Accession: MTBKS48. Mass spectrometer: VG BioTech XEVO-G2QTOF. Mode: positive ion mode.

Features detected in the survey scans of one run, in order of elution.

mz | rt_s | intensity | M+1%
149.932 | 653 | 3.8e2 | -
547.362 | 653 | 3.4e2 | -
466.370 | 653 | 3.2e2 | -
554.456 | 653 | 4.2e2 | -
615.402 | 653 | 4.2e2 | -
577.372 | 654 | 4.0e2 | -
110.019 | 654 | 4.6e2 | -
547.350 | 654 | 3.8e2 | -
181.117 | 654 | 3.5e2 | -
496.404 | 654 | 3.5e2 | -
554.467 | 654 | 5.0e2 | -
468.391 | 654 | 3.6e2 | -
466.375 | 654 | 9.0e2 | 37
465.379 | 654 | 4.8e2 | -
377.287 | 654 | 4.7e2 | -
281.240 | 654 | 3.9e2 | -
283.254 | 654 | 3.9e2 | -
406.285 | 654 | 3.4e2 | -
356.287 | 654 | 5.7e2 | -
422.351 | 654 | 5.5e2 | -
223.990 | 654 | 4.6e2 | -
533.345 | 654 | 4.4e2 | -
422.345 | 654 | 4.2e2 | -
570.452 | 654 | 5.2e2 | 40
171.150 | 654 | 4.0e2 | -
112.017 | 654 | 3.5e2 | -
245.228 | 654 | 7.7e2 | -
496.422 | 654 | 6.4e2 | 46
415.251 | 656 | 3.8e2 | -
489.322 | 656 | 3.2e2 | -
242.251 | 656 | 6.9e2 | -
554.455 | 656 | 5.4e2 | 42
317.210 | 656 | 4.8e2 | 21
364.312 | 656 | 4.7e2 | -
171.154 | 656 | 3.3e2 | -
242.241 | 656 | 3.1e2 | -
381.244 | 656 | 8.3e2 | -
445.294 | 656 | 4.2e2 | -
632.402 | 656 | 3.7e2 | -
415.277 | 656 | 3.7e2 | -
377.326 | 656 | 7.2e2 | -
401.265 | 656 | 6.6e2 | -
281.252 | 656 | 4.2e2 | -
319.294 | 656 | 3.5e2 | -
616.405 | 656 | 9.0e2 | -
406.293 | 656 | 6.7e2 | -
188.958 | 656 | 6.1e2 | -
357.237 | 656 | 5.4e2 | -
424.359 | 656 | 3.9e2 | -
661.403 | 656 | 3.7e2 | -
315.200 | 656 | 3.2e2 | -
364.334 | 656 | 6.9e2 | -
633.410 | 656 | 6.0e2 | -
501.093 | 656 | 5.6e2 | -
163.108 | 656 | 4.2e2 | -
382.248 | 656 | 3.9e2 | -
381.240 | 656 | 8.4e2 | -
421.355 | 656 | 7.8e2 | -
149.026 | 656 | 3.3e2 | -
298.077 | 657 | 3.8e2 | -
406.303 | 657 | 6.0e2 | -
364.346 | 657 | 5.3e2 | -
502.091 | 657 | 5.3e2 | -
377.333 | 657 | 4.7e2 | -
149.046 | 657 | 4.2e2 | -
281.052 | 657 | 3.7e2 | -
445.120 | 657 | 7.5e2 | -
579.264 | 657 | 5.2e2 | -
503.076 | 657 | 3.2e2 | -
283.262 | 657 | 8.7e2 | -
147.931 | 657 | 7.1e2 | -
579.258 | 657 | 6.0e2 | -
281.045 | 657 | 3.4e2 | -
614.482 | 657 | 7.2e2 | -
282.278 | 657 | 4.9e2 | -
446.124 | 657 | 4.0e2 | -
245.222 | 657 | 5.7e2 | -
429.093 | 657 | 4.4e2 | -
591.385 | 657 | 6.4e2 | -
372.098 | 657 | 4.6e2 | -
298.086 | 657 | 4.0e2 | -
111.022 | 657 | 4.0e2 | -
679.446 | 657 | 3.6e2 | -
259.171 | 657 | 5.2e2 | -
422.369 | 657 | 4.7e2 | -
501.074 | 657 | 4.3e2 | -
598.480 | 657 | 3.9e2 | -
422.380 | 657 | 9.2e2 | -
421.349 | 657 | 7.6e2 | -
378.361 | 657 | 4.3e2 | -
504.336 | 657 | 3.8e2 | -
355.271 | 658 | 3.9e2 | -
570.463 | 658 | 8.4e2 | -
245.227 | 658 | 8.1e2 | 18
662.425 | 658 | 4.2e2 | -
149.022 | 658 | 3.8e2 | -
337.271 | 658 | 8.0e2 | -
614.494 | 658 | 4.2e2 | -
423.386 | 658 | 3.4e2 | -
557.091 | 658 | 3.2e2 | -
355.284 | 658 | 3.9e2 | -
280.098 | 658 | 3.4e2 | -
109.102 | 658 | 3.3e2 | -
267.268 | 658 | 8.5e2 | -
598.493 | 658 | 4.0e2 | -
265.249 | 658 | 3.7e2 | -
123.116 | 658 | 3.5e2 | -
553.434 | 658 | 3.2e2 | -
621.272 | 658 | 3.6e2 | 60
436.289 | 658 | 3.5e2 | -
503.339 | 658 | 9.3e2 | -
421.358 | 658 | 7.8e2 | -
570.447 | 658 | 5.4e2 | -
315.193 | 658 | 3.8e2 | -
658.510 | 658 | 3.6e2 | -
282.276 | 658 | 3.4e2 | -
280.260 | 658 | 3.4e2 | -
421.345 | 658 | 8.4e2 | -
417.280 | 658 | 7.3e2 | -
671.370 | 658 | 3.2e2 | -
467.409 | 659 | 6.1e2 | -
509.410 | 659 | 4.3e2 | -
631.393 | 659 | 3.3e2 | -
555.462 | 659 | 3.2e2 | -
415.284 | 659 | 6.4e2 | -
333.154 | 659 | 6.0e2 | -
182.124 | 659 | 5.1e2 | -
261.221 | 659 | 4.2e2 | -
383.250 | 659 | 3.7e2 | -
280.235 | 659 | 6.6e2 | -
649.417 | 659 | 4.4e2 | -
171.151 | 659 | 3.6e2 | -
570.478 | 659 | 3.2e2 | -
436.298 | 659 | 3.2e2 | -
333.149 | 659 | 5.9e2 | -
101.073 | 659 | 4.3e2 | -
111.022 | 659 | 3.9e2 | -
195.134 | 659 | 3.9e2 | -
443.333 | 659 | 3.8e2 | -
460.315 | 659 | 3.3e2 | -
701.382 | 659 | 3.3e2 | -
619.428 | 659 | 5.9e2 | -
614.481 | 659 | 5.2e2 | -
548.360 | 659 | 3.9e2 | -
584.419 | 659 | 3.2e2 | -
362.234 | 659 | 9.0e2 | 19
110.021 | 659 | 5.1e2 | -
422.353 | 659 | 4.5e2 | -
588.417 | 659 | 3.8e2 | -
613.400 | 659 | 3.3e2 | -
438.377 | 659 | 8.0e2 | -
634.434 | 659 | 4.3e2 | -
661.405 | 659 | 8.7e2 | -
570.464 | 659 | 7.5e2 | -
317.211 | 659 | 7.3e2 | -
283.262 | 659 | 5.6e2 | -
395.254 | 659 | 5.5e2 | -
352.317 | 659 | 5.3e2 | -
365.247 | 659 | 4.1e2 | -
507.345 | 659 | 3.7e2 | -
689.386 | 659 | 3.5e2 | -
621.263 | 659 | 3.4e2 | -
631.402 | 659 | 5.9e2 | 61
547.350 | 659 | 5.9e2 | -
299.200 | 659 | 5.3e2 | -
221.153 | 659 | 5.3e2 | -
182.129 | 659 | 3.3e2 | -
647.413 | 659 | 3.2e2 | -
631.393 | 660 | 6.5e2 | 55
536.172 | 660 | 6.1e2 | -
315.191 | 660 | 6.0e2 | -
338.343 | 660 | 5.1e2 | -
378.363 | 660 | 5.1e2 | -
656.382 | 660 | 5.0e2 | -
300.292 | 660 | 4.6e2 | -
391.263 | 660 | 3.2e2 | -
591.383 | 660 | 6.8e2 | -
583.404 | 660 | 6.6e2 | -
401.197 | 660 | 5.0e2 | -
573.396 | 660 | 4.2e2 | -
547.361 | 660 | 9.4e2 | -
383.263 | 660 | 4.4e2 | -
646.432 | 660 | 3.8e2 | -
647.394 | 660 | 3.3e2 | -
343.220 | 660 | 3.1e2 | -
459.296 | 660 | 7.0e2 | -
283.270 | 660 | 5.3e2 | -
672.426 | 660 | 4.7e2 | -
460.307 | 660 | 4.6e2 | -
614.491 | 660 | 3.2e2 | -
504.339 | 660 | 5.0e2 | -
333.296 | 660 | 4.9e2 | -
588.408 | 660 | 4.4e2 | -
649.417 | 660 | 3.9e2 | -
249.146 | 660 | 3.5e2 | -
195.123 | 660 | 3.5e2 | -
592.388 | 660 | 3.3e2 | -
283.264 | 660 | 8.6e2 | -
379.263 | 660 | 4.3e2 | -
633.405 | 660 | 9.1e2 | -
171.145 | 660 | 3.5e2 | -
583.412 | 660 | 3.1e2 | -
305.176 | 660 | 7.8e2 | -
315.194 | 660 | 6.1e2 | -
661.406 | 660 | 5.5e2 | -
341.210 | 660 | 4.1e2 | -
167.110 | 660 | 7.1e2 | -
149.024 | 660 | 4.2e2 | -
232.102 | 661 | 6.5e2 | -
267.273 | 661 | 4.5e2 | 31
467.409 | 661 | 6.1e2 | -
435.281 | 661 | 4.0e2 | -
289.177 | 661 | 3.2e2 | -
655.271 | 661 | 9.4e2 | -
337.275 | 661 | 7.5e2 | -
547.368 | 661 | 6.3e2 | -
333.302 | 661 | 3.7e2 | -
281.248 | 661 | 3.6e2 | -
267.268 | 661 | 7.7e2 | -
337.265 | 661 | 5.3e2 | -
570.455 | 661 | 4.7e2 | -
355.279 | 661 | 3.5e2 | -
423.392 | 661 | 3.2e2 | -
465.376 | 661 | 8.0e2 | -
264.245 | 661 | 3.2e2 | -
656.287 | 661 | 3.8e2 | -
601.403 | 661 | 3.6e2 | -
631.400 | 661 | 3.6e2 | -
245.229 | 661 | 7.6e2 | -
146.979 | 661 | 4.8e2 | -
448.302 | 661 | 3.3e2 | -
382.247 | 661 | 5.0e2 | -
655.288 | 661 | 4.7e2 | -
557.108 | 661 | 3.6e2 | -
654.267 | 661 | 3.5e2 | -
267.264 | 661 | 7.6e2 | -
614.482 | 661 | 5.4e2 | -
431.288 | 661 | 4.8e2 | 45
392.280 | 661 | 4.7e2 | -
638.299 | 661 | 3.2e2 | -
415.277 | 662 | 4.4e2 | -
435.296 | 662 | 3.2e2 | -
536.161 | 662 | 6.2e2 | -
171.149 | 662 | 5.8e2 | -
305.168 | 662 | 4.2e2 | -
617.411 | 662 | 6.5e2 | -
196.065 | 662 | 5.2e2 | -
130.074 | 662 | 3.8e2 | -
146.982 | 662 | 4.6e2 | -
104.107 | 662 | 3.2e2 | -
402.197 | 662 | 6.3e2 | -
445.306 | 662 | 4.1e2 | -
658.518 | 662 | 4.0e2 | -
232.107 | 662 | 4.0e2 | -
102.125 | 662 | 3.6e2 | -
600.428 | 662 | 4.6e2 | -
675.252 | 662 | 3.5e2 | -
305.174 | 662 | 6.8e2 | -
415.287 | 662 | 5.4e2 | -
554.454 | 662 | 5.2e2 | -
448.302 | 662 | 4.4e2 | -
503.347 | 662 | 4.3e2 | -
379.270 | 662 | 5.4e2 | -
101.073 | 662 | 5.0e2 | -
130.070 | 662 | 3.9e2 | -
408.307 | 663 | 7.9e2 | -
536.166 | 663 | 7.0e2 | -
102.128 | 663 | 5.9e2 | -
101.071 | 663 | 5.7e2 | -
558.088 | 663 | 3.8e2 | -
203.106 | 663 | 7.5e2 | -
536.155 | 663 | 6.1e2 | -
392.277 | 663 | 6.0e2 | -
591.388 | 663 | 5.6e2 | 54
638.310 | 663 | 4.1e2 | -
157.100 | 663 | 5.5e2 | -
459.316 | 663 | 5.3e2 | -
537.171 | 663 | 3.9e2 | -
402.184 | 663 | 3.4e2 | -
489.398 | 663 | 3.5e2 | -
88.075 | 663 | 3.2e2 | -
384.220 | 663 | 5.6e2 | -
482.415 | 663 | 4.3e2 | 46
554.464 | 663 | 6.1e2 | -
196.063 | 663 | 5.1e2 | -
438.377 | 663 | 5.0e2 | 42
377.330 | 663 | 6.9e2 | -
467.419 | 663 | 4.9e2 | -
196.068 | 663 | 3.8e2 | -
526.430 | 663 | 6.2e2 | -
465.383 | 663 | 5.6e2 | -
283.266 | 663 | 5.5e2 | -
443.329 | 663 | 3.4e2 | -
548.360 | 663 | 3.3e2 | 36
421.347 | 664 | 7.2e2 | -
267.266 | 664 | 4.1e2 | -
422.356 | 664 | 3.2e2 | -
557.093 | 664 | 6.2e2 | -
635.411 | 664 | 4.0e2 | -
377.320 | 664 | 6.4e2 | -
288.170 | 664 | 5.8e2 | -
415.273 | 664 | 4.5e2 | -
438.381 | 664 | 4.3e2 | -
423.393 | 664 | 3.5e2 | -
621.283 | 664 | 3.9e2 | -
558.095 | 664 | 3.7e2 | 39
170.099 | 664 | 3.2e2 | -
617.408 | 664 | 5.2e2 | -
467.411 | 664 | 5.1e2 | 25
465.376 | 664 | 3.7e2 | -
392.274 | 664 | 3.2e2 | -
633.422 | 664 | 3.9e2 | -
379.269 | 664 | 3.4e2 | -
601.421 | 664 | 3.3e2 | -
377.325 | 665 | 8.3e2 | -
381.242 | 665 | 8.0e2 | -
371.255 | 665 | 5.3e2 | -
170.096 | 665 | 4.3e2 | -
315.199 | 665 | 4.1e2 | -
600.426 | 665 | 3.4e2 | -
494.404 | 665 | 4.4e2 | -
383.218 | 665 | 9.2e2 | -
510.425 | 665 | 6.6e2 | -
111.020 | 665 | 3.3e2 | -
102.127 | 665 | 7.8e2 | -
408.302 | 665 | 6.4e2 | -
363.239 | 665 | 5.2e2 | -
328.266 | 665 | 6.3e2 | -
281.247 | 665 | 4.2e2 | -
422.384 | 665 | 6.5e2 | -
443.277 | 665 | 5.2e2 | -
487.308 | 665 | 3.8e2 | -
635.418 | 665 | 3.6e2 | -
450.379 | 665 | 7.4e2 | -
315.195 | 665 | 4.4e2 | -
487.297 | 665 | 4.3e2 | -
591.396 | 666 | 4.2e2 | -
617.420 | 666 | 3.7e2 | -
280.097 | 666 | 3.2e2 | -
408.311 | 666 | 4.3e2 | -
616.416 | 666 | 8.7e2 | -
236.152 | 666 | 5.6e2 | -
408.296 | 666 | 5.2e2 | -
131.086 | 666 | 3.7e2 | -
376.173 | 667 | 5.5e2 | -
157.101 | 667 | 6.9e2 | -
381.235 | 667 | 6.1e2 | -
231.141 | 667 | 5.4e2 | -
620.267 | 667 | 5.3e2 | -
186.100 | 667 | 4.6e2 | -
547.357 | 667 | 4.4e2 | -
231.097 | 667 | 4.6e2 | -
167.088 | 667 | 3.3e2 | -
85.076 | 667 | 6.0e2 | -
264.149 | 667 | 4.5e2 | -
203.106 | 667 | 6.7e2 | -
378.255 | 667 | 3.6e2 | -
799.442 | 667 | 3.4e2 | 54
363.244 | 667 | 3.8e2 | -
231.101 | 667 | 6.5e2 | -
459.301 | 667 | 3.8e2 | -
661.398 | 667 | 3.7e2 | -
635.419 | 667 | 3.5e2 | -
466.419 | 667 | 6.1e2 | -
231.137 | 667 | 3.7e2 | -
203.110 | 667 | 3.4e2 | -
421.357 | 667 | 3.2e2 | -
600.403 | 668 | 7.2e2 | -
616.401 | 668 | 7.2e2 | -
503.341 | 668 | 3.7e2 | -
599.438 | 668 | 4.7e2 | -
279.103 | 668 | 4.0e2 | -
591.390 | 668 | 3.6e2 | -
338.228 | 668 | 3.3e2 | -
661.414 | 668 | 4.4e2 | -
401.182 | 668 | 4.3e2 | -
381.250 | 668 | 6.4e2 | -
466.411 | 668 | 6.1e2 | -
510.430 | 668 | 4.5e2 | -
583.442 | 668 | 3.7e2 | -
600.412 | 668 | 7.9e2 | -
661.236 | 668 | 6.1e2 | -
363.242 | 668 | 4.5e2 | -
637.255 | 668 | 3.7e2 | -
196.065 | 668 | 3.6e2 | -
188.959 | 668 | 9.2e2 | -
1279.501 | 668 | 8.0e2 | -
1281.506 | 668 | 4.7e2 | -
1244.542 | 668 | 3.7e2 | -
270.275 | 669 | 8.0e2 | -
381.241 | 669 | 6.7e2 | -
1240.531 | 669 | 6.2e2 | -
459.316 | 669 | 4.0e2 | -
378.268 | 669 | 3.8e2 | -
600.432 | 669 | 3.6e2 | -
1281.489 | 669 | 5.8e2 | -
583.433 | 669 | 5.0e2 | 22
377.324 | 669 | 4.9e2 | -
637.266 | 669 | 4.6e2 | 55
171.149 | 669 | 3.8e2 | -
